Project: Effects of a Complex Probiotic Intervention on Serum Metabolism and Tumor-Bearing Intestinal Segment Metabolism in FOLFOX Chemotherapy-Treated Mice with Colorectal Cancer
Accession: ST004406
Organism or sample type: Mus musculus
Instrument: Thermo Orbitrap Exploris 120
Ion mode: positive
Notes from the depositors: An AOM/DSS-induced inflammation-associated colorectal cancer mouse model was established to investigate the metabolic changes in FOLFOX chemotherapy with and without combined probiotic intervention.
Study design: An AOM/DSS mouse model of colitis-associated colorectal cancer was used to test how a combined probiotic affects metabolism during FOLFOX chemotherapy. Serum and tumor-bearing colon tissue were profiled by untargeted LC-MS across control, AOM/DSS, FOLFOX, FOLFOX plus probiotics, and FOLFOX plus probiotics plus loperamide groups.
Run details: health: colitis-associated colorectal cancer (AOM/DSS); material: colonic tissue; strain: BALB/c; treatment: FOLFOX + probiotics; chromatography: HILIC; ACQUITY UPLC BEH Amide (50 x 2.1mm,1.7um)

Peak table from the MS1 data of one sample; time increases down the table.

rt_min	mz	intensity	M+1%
1.81	592.433	1.3e6	44
1.81	542.322	1.1e6	-
1.81	979.604	1.0e6	51
1.81	917.636	8.7e5	-
1.81	602.416	6.9e5	35
1.81	276.116	6.7e5	-
1.81	900.554	6.4e5	-
1.81	829.677	5.3e5	55
1.81	965.595	4.9e5	-
1.81	301.285	4.7e5	-
1.81	915.620	4.3e5	-
1.81	412.305	4.2e5	-
1.81	632.401	4.1e5	-
1.81	339.141	3.8e5	-
1.81	304.165	3.5e5	-
1.81	384.275	3.4e5	-
1.81	132.076	3.3e5	-
1.81	99.092	3.2e5	-
1.81	476.313	2.7e5	-
1.81	89.034	2.3e5	-
1.82	876.552	1.8e6	65
1.82	925.604	1.6e6	50
1.82	566.417	1.2e6	23
1.82	516.300	9.6e5	-
1.82	598.386	6.4e5	-
1.82	498.288	6.3e5	-
1.82	538.281	6.1e5	-
1.82	723.430	5.6e5	-
1.82	923.585	4.1e5	-
1.82	128.082	3.4e5	-
1.82	665.388	2.9e5	-
1.82	340.248	2.6e5	-
1.82	285.098	2.5e5	-
1.82	184.077	2.5e5	-
1.83	574.385	3.2e6	37
1.83	450.298	2.0e6	26
1.83	933.628	1.4e6	51
1.83	484.279	1.3e6	28
1.83	745.586	1.1e6	36
1.83	594.484	9.9e5	-
1.83	953.588	9.7e5	69
1.83	500.253	8.3e5	-
1.83	498.414	7.7e5	-
1.83	957.630	7.4e5	62
1.83	274.183	7.0e5	-
1.83	1003.708	6.5e5	-
1.83	554.254	4.8e5	-
1.83	785.587	4.7e5	-
1.83	596.369	4.6e5	-
1.83	599.503	4.3e5	-
1.83	474.295	3.9e5	-
1.83	401.275	3.9e5	-
1.83	315.108	3.4e5	-
1.84	987.676	2.7e6	60
1.84	592.469	2.6e6	32
1.84	899.587	2.2e6	-
1.84	751.462	1.4e6	48
1.84	840.574	1.2e6	-
1.84	251.102	9.6e5	-
1.84	564.401	8.7e5	-
1.84	834.526	8.1e5	-
1.84	747.602	7.1e5	33
1.84	420.286	6.3e5	-
1.85	985.660	1.7e6	55
1.85	328.248	1.7e6	-
1.85	566.453	1.7e6	45
1.85	382.259	1.2e6	-
1.85	602.350	8.8e5	-
1.85	316.248	8.7e5	-
1.85	808.513	8.7e5	-
1.85	983.643	8.2e5	74
1.86	959.644	3.0e6	48
1.86	788.544	2.6e6	41
1.86	790.556	2.4e6	44
1.86	570.354	2.3e6	-
1.86	564.439	2.2e6	36
1.86	717.554	2.0e6	41
1.86	878.571	1.9e6	54
1.86	492.367	1.8e6	18
1.86	490.351	1.6e6	44
1.86	880.588	1.6e6	-
1.86	1073.750	1.2e6	55
1.86	784.511	9.0e5	-
1.86	810.529	8.9e5	-
1.86	588.343	7.0e5	-
1.86	637.430	6.3e5	-
1.86	591.459	5.2e5	-
1.86	79.953	3.4e5	-
1.86	254.117	3.3e5	-
1.87	353.232	3.1e6	27
1.87	706.378	2.1e6	-
1.87	1071.733	1.7e6	51
1.87	472.399	1.7e6	35
1.87	1069.716	1.4e6	67
1.87	535.353	1.4e6	-
1.87	580.409	1.3e6	-
1.87	534.353	1.2e6	-
1.87	131.094	1.1e6	-
1.87	116.416	9.4e5	-
1.87	532.337	8.8e5	-
1.87	1067.701	8.2e5	-
1.87	606.363	8.2e5	-
1.87	523.317	7.0e5	-
1.87	586.328	7.0e5	-
1.87	650.460	6.9e5	-
1.87	116.192	6.8e5	-
1.87	130.840	3.8e5	-
1.87	494.380	3.0e5	-
1.88	538.423	3.0e6	28
1.88	1033.719	1.6e6	-
1.88	1041.684	1.6e6	-
1.88	410.266	1.4e6	-
1.88	465.339	1.0e6	-
1.88	386.289	1.0e6	-
1.88	524.049	6.8e5	-
1.88	130.590	5.1e5	-
1.88	131.091	3.9e5	-
1.89	466.352	2.2e6	39
1.89	138.043	1.6e6	-
1.89	127.516	5.5e5	-
1.89	342.177	5.1e5	-
1.91	542.320	2.2e6	-
1.91	237.123	1.9e6	-
1.91	536.408	1.9e6	47
1.91	558.296	1.2e6	-
1.91	156.132	4.7e5	-
1.92	110.186	2.6e6	-
1.92	764.421	2.1e6	-
1.92	384.273	1.9e6	-
1.92	438.320	1.8e6	-
1.92	124.086	1.8e6	-
1.92	786.402	1.8e6	49
1.92	1001.652	1.7e6	69
1.92	507.324	1.4e6	-
1.92	110.298	1.3e6	-
1.92	772.385	1.0e6	-
1.92	314.232	1.0e6	-
1.92	999.637	9.8e5	-
1.92	574.316	9.7e5	-
1.92	622.431	7.6e5	-
1.92	124.337	7.3e5	-
1.92	302.232	7.1e5	-
1.92	302.207	5.9e5	-
1.93	989.647	2.6e6	-
1.93	478.332	2.0e6	-
1.93	496.044	1.5e6	-
1.93	532.376	1.5e6	-
1.93	312.216	1.4e6	-
1.93	124.210	1.1e6	-
1.93	341.305	8.0e5	-
1.93	295.165	7.9e5	-
1.93	83.379	7.6e5	-
1.93	1018.484	6.4e5	-
1.93	124.083	6.2e5	-
1.94	546.331	2.8e6	-
1.94	502.290	2.1e6	-
1.94	516.305	1.5e6	-
1.94	430.352	1.4e6	-
1.94	532.280	9.1e5	-
1.94	736.389	6.4e5	-
1.94	294.080	4.8e5	-
1.95	949.621	3.0e6	51
1.95	935.603	2.0e6	-
1.95	485.235	1.7e6	-
1.95	267.134	1.6e6	-
1.95	492.309	1.3e6	-
1.95	576.127	1.2e6	-
1.95	271.092	1.2e6	-
1.95	332.096	8.4e5	-
1.95	746.373	8.2e5	-
1.95	783.572	7.9e5	-
1.95	153.040	6.2e5	-
1.95	186.221	2.5e5	-
1.96	349.096	2.2e6	17
1.96	120.102	1.5e6	-
1.96	170.117	1.2e6	-
1.96	285.082	1.0e6	-
1.96	188.128	9.8e5	-
1.96	377.145	7.1e5	-
1.96	137.039	5.6e5	-
1.96	382.258	4.3e5	-
1.97	907.577	3.1e6	53
1.97	492.248	3.0e6	19
1.97	734.409	2.4e6	34
1.97	919.614	1.6e6	64
1.97	436.282	1.5e6	-
1.97	490.291	1.3e6	-
1.97	560.335	1.1e6	-
1.97	935.646	1.0e6	-
1.97	744.354	8.6e5	-
1.97	313.273	7.2e5	-
1.97	490.327	7.0e5	-
1.97	300.217	4.8e5	-
1.97	788.614	4.3e5	-
1.97	613.282	4.1e5	-
1.97	760.329	4.0e5	-
1.97	210.110	3.8e5	-
1.97	611.266	3.6e5	-
1.97	500.275	3.6e5	-
1.97	650.395	3.3e5	-
